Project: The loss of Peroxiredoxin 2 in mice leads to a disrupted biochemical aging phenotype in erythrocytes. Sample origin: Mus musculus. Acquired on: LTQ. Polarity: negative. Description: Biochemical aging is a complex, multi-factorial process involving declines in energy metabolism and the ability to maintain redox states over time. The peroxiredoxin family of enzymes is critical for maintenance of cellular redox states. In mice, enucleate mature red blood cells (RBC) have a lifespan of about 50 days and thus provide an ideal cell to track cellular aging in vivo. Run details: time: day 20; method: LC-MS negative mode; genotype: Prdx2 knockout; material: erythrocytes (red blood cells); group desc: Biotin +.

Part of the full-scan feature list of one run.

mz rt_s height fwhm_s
709.4 376 5.9e3 4
536.7 376 3.5e3 2
437.3 376 3.3e3 2
577.6 376 3.0e3 4
236.3 376 2.9e3 13
368.4 376 2.9e3 2
496.4 376 2.5e3 5
537.5 376 2.4e3 2
391.2 376 1.9e3 3
384.7 377 3.9e3 6
402.2 377 3.8e3 6
571.8 377 3.2e3 4
390.5 377 1.8e3 3
466.9 377 1.5e3 7
326.4 377 5.7e3 3
330.1 377 4.8e3 2
203.1 377 4.3e3 6
321.8 377 2.4e3 6
386.9 378 3.2e3 4
250.8 378 8.8e3 3
356.9 378 7.9e3 2
328.3 378 6.4e3 3
342.9 378 4.4e3 8
374.0 378 2.2e3 2
586.9 378 1.5e3 5
534.4 378 1.4e3 3
627.9 378 1.3e3 5
440.4 379 6.7e3 10
461.7 379 3.7e3 2
380.2 379 3.2e3 11
376.8 379 2.8e3 7
358.9 379 2.5e3 6
455.8 379 1.9e3 3
607.6 379 1.7e3 4
583.6 379 1.5e3 2
245.1 379 5.1e3 7
429.9 379 3.7e3 3
340.5 379 3.4e3 9
416.8 379 3.4e3 6
246.3 379 3.0e3 3
523.8 379 2.9e3 2
388.7 379 2.6e3 2
350.4 379 2.4e3 2
532.1 379 2.4e3 2
463.8 379 2.3e3 5
485.4 379 2.1e3 2
449.1 379 1.8e3 3
506.9 379 1.6e3 5
470.8 379 1.5e3 2
372.2 379 4.8e3 8
204.1 379 4.5e3 4
326.2 379 4.0e3 7
575.6 379 2.8e3 3
647.6 379 2.5e3 4
451.5 379 2.5e3 2
524.3 379 2.3e3 6
502.5 379 2.3e3 6
482.7 379 2.2e3 4
418.5 380 4.8e3 9
328.0 380 3.7e3 3
322.9 380 3.7e3 3
385.6 380 2.7e3 4
341.9 380 2.5e3 3
458.5 380 2.4e3 6
394.2 380 2.3e3 3
452.8 380 1.5e3 3
306.2 380 1.4e3 6
465.1 380 1.4e3 4
401.0 380 7.0e3 6
250.4 380 4.6e3 2
387.6 380 4.0e3 3
502.0 380 3.6e3 3
307.4 380 3.5e3 4
395.9 380 3.2e3 5
287.2 380 2.6e3 6
373.8 380 2.6e3 8
623.6 380 2.5e3 3
500.5 380 2.3e3 6
426.7 380 2.3e3 5
635.5 380 2.3e3 2
816.5 380 2.3e3 6
355.6 380 2.2e3 5
509.2 380 1.8e3 1
838.5 380 1.7e3 3
530.5 380 1.5e3 3
147.1 381 1.0e4 52
330.5 381 7.3e3 9
363.3 381 5.9e3 17
272.3 381 4.0e3 10
484.6 381 3.4e3 8
376.2 381 2.8e3 6
513.5 381 2.8e3 3
429.5 381 2.7e3 3
357.8 381 2.6e3 3
616.2 381 2.5e3 3
337.2 381 2.5e3 9
564.7 381 2.3e3 4
375.8 381 2.2e3 6
294.4 381 2.1e3 6
524.9 381 2.0e3 4
